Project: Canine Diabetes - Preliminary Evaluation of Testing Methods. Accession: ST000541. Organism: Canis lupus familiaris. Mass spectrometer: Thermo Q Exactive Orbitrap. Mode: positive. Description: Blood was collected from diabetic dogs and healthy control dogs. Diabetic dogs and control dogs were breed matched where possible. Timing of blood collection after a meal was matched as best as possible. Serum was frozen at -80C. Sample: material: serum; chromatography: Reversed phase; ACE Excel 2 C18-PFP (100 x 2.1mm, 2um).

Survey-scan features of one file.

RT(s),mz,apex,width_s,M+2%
127,204.979,5.7e5,4,-
127,105.055,3.1e5,4,-
127,110.528,1.2e5,4,-
127,101.523,8.6e4,4,-
127,122.036,3.7e5,4,-
127,207.017,2.2e5,4,-
127,130.086,1.9e5,10,-
127,149.018,1.1e5,4,-
128,188.091,2.3e5,4,-
128,226.082,1.9e5,4,-
128,155.046,9.5e4,8,-
129,280.090,5.5e5,6,-
129,124.051,4.8e5,4,-
129,537.191,3.1e5,4,-
129,397.169,1.4e5,4,-
129,143.058,1.1e5,3,-
129,181.108,1.0e5,5,-
129,157.097,1.0e5,5,-
130,182.030,2.5e5,4,-
130,134.027,1.9e5,4,-
130,142.962,1.5e5,30,-
130,296.064,8.1e4,5,-
130,166.053,7.6e4,5,-
131,485.198,4.4e5,3,-
131,152.997,1.9e5,64,-
131,218.113,1.2e5,4,-
131,138.052,4.6e5,4,-
131,507.181,2.8e5,3,-
131,129.979,1.0e5,77,-
131,131.070,7.8e4,67,-
132,455.188,5.7e5,3,-
132,142.086,4.4e5,4,-
132,99.044,3.1e5,275,-
132,115.028,1.9e5,5,-
132,98.060,1.8e5,5,-
132,113.048,1.3e5,3,-
132,114.971,1.1e5,272,-
133,154.047,9.6e5,5,-
133,90.055,5.8e5,7,-
133,135.945,2.5e5,267,-
133,266.053,1.9e5,3,-
133,263.160,1.6e5,3,-
133,219.134,1.4e5,3,-
133,124.034,1.2e5,5,-
133,234.064,1.1e5,5,-
133,137.987,1.0e5,75,-
133,87.093,1.0e5,4,-
133,156.102,9.0e4,6,-
133,140.996,7.7e4,76,-
133,83.060,8.3e5,12,-
133,139.982,6.9e5,315,-
133,216.054,5.2e5,4,-
133,176.066,2.9e5,4,-
133,106.992,2.5e5,261,-
133,232.026,2.0e5,4,-
133,367.158,2.0e5,3,-
133,263.196,2.0e5,3,-
133,169.033,1.9e5,2,-
133,75.031,1.5e5,4,-
133,347.148,1.4e5,3,-
133,145.954,9.6e4,75,-
134,203.138,2.5e5,4,-
134,138.986,8.5e4,73,-
134,101.034,8.2e4,96,-
135,190.118,1.9e5,4,-
135,163.940,9.0e4,74,-
136,221.092,4.4e5,5,-
136,230.124,8.1e4,3,-
137,168.063,1.0e5,4,-
137,208.064,8.8e4,4,-
137,99.506,7.4e4,3,-
137,117.518,6.0e5,4,-
137,108.512,4.8e5,4,-
137,120.020,3.9e5,4,-
137,129.026,3.2e5,4,-
137,105.037,2.6e5,4,-
137,174.991,2.3e5,5,-
137,84.081,2.2e5,7,-
137,119.034,1.9e5,5,-
137,202.986,1.8e5,5,-
137,141.015,1.4e5,3,-
137,213.979,1.4e5,4,-
137,142.962,1.0e5,8,-
137,109.032,1.0e5,4,-
137,198.007,9.7e4,3,-
137,181.009,9.1e4,3,-
137,218.958,8.9e4,5,-
137,156.980,8.2e4,3,-
138,140.023,2.3e5,3,-
138,261.027,9.0e4,3,-
139,162.058,4.2e5,4,-
139,145.031,4.2e5,4,-
139,144.541,4.1e5,4,-
139,88.039,1.8e5,9,-
139,186.112,1.2e5,5,-
139,198.076,1.1e5,4,-
139,230.033,1.0e5,4,-
139,202.038,9.9e4,4,-
139,124.028,9.7e4,3,-
139,119.533,8.8e4,4,-
139,133.535,8.1e4,3,-
139,223.020,7.8e4,5,-
140,133.033,9.8e5,4,-
140,242.081,9.4e5,7,-
140,113.031,8.2e5,5,-
140,87.044,8.1e5,5,-
140,204.979,6.9e5,4,-
140,207.017,6.1e5,4,-
140,101.523,5.9e5,4,-
140,105.055,5.6e5,4,-
140,152.032,4.3e5,7,-
140,113.071,4.0e5,6,-
140,153.063,3.6e5,5,-
140,266.074,3.5e5,5,-
140,149.018,2.1e5,4,-
140,122.538,2.0e5,4,-
140,167.029,1.6e5,4,-
140,184.028,1.5e5,4,-
140,193.028,1.4e5,5,-
140,111.030,1.2e5,4,-
140,161.012,1.0e5,5,-
140,200.000,9.6e4,4,-
140,166.017,9.3e4,4,-
140,108.042,9.2e4,12,-
140,173.029,9.0e4,4,-
140,179.022,8.6e4,4,-
140,195.024,8.5e4,4,-
140,92.518,8.4e4,5,-
140,184.992,8.2e4,3,-
140,191.040,8.1e4,4,-
140,133.544,7.9e4,4,-
141,143.081,1.5e5,7,-
141,258.055,7.8e4,7,-
141,160.133,1.9e5,8,-
143,129.066,8.5e5,5,-
143,169.058,2.2e5,4,-
143,142.961,1.0e5,9,-
143,132.998,7.5e4,13,-
144,86.060,2.5e5,9,-
144,144.102,1.1e5,6,-
144,187.964,9.3e4,80,-
144,152.947,8.7e4,13,-
145,83.022,3.4e5,12,-
145,233.113,7.6e4,4,-
146,156.042,1.3e5,9,-
146,143.118,1.1e5,7,-
146,142.962,1.1e5,5,-
146,154.037,8.0e4,3,-
146,163.003,7.8e4,12,-
147,144.961,1.1e5,67,-
147,145.000,9.1e4,14,-
147,102.518,7.3e4,14,-
148,139.963,3.8e5,309,-
148,160.097,9.3e4,5,-
148,136.048,8.9e4,7,-
149,203.138,8.5e5,4,-
149,175.022,1.7e5,3,-
149,126.990,1.6e5,299,-
150,140.152,2.3e5,3,-
150,83.060,8.3e5,11,-
150,263.196,3.6e5,4,-
150,191.055,3.5e5,5,-
150,213.036,2.8e5,4,-
150,347.147,2.4e5,5,-
150,144.523,1.9e5,4,-
150,87.093,1.7e5,7,-
150,301.142,8.8e4,4,-
151,216.054,8.0e5,7,-
151,137.118,6.8e5,6,-
151,75.031,4.4e5,5,-
151,160.103,4.0e5,4,-
151,432.238,3.0e5,4,-
151,176.091,2.0e5,4,-
151,73.028,2.0e5,4,-
152,176.066,4.7e5,7,-
152,232.026,3.3e5,7,-
152,234.064,2.8e5,6,-
152,139.119,1.3e5,6,-
152,127.039,1.7e5,213,-
153,143.070,9.8e4,151,-
154,188.054,7.4e5,5,-
154,107.950,8.2e4,50,-
154,139.075,8.0e4,136,-
154,140.996,7.7e4,200,-
155,146.937,1.3e5,187,-
155,86.993,1.2e5,70,-
155,116.947,8.5e4,187,-
155,204.028,7.4e4,4,-
156,79.520,1.9e5,52,-
156,100.932,1.1e5,196,-
156,141.978,9.6e4,215,-
156,141.091,9.0e4,202,-
156,115.028,7.8e4,47,-
156,142.962,1.3e5,24,-
157,157.097,2.4e5,4,-
157,120.077,1.2e5,189,-
157,115.050,8.7e4,219,-
158,130.086,2.3e5,6,-
158,110.060,1.2e5,9,-
158,184.108,9.7e4,9,-
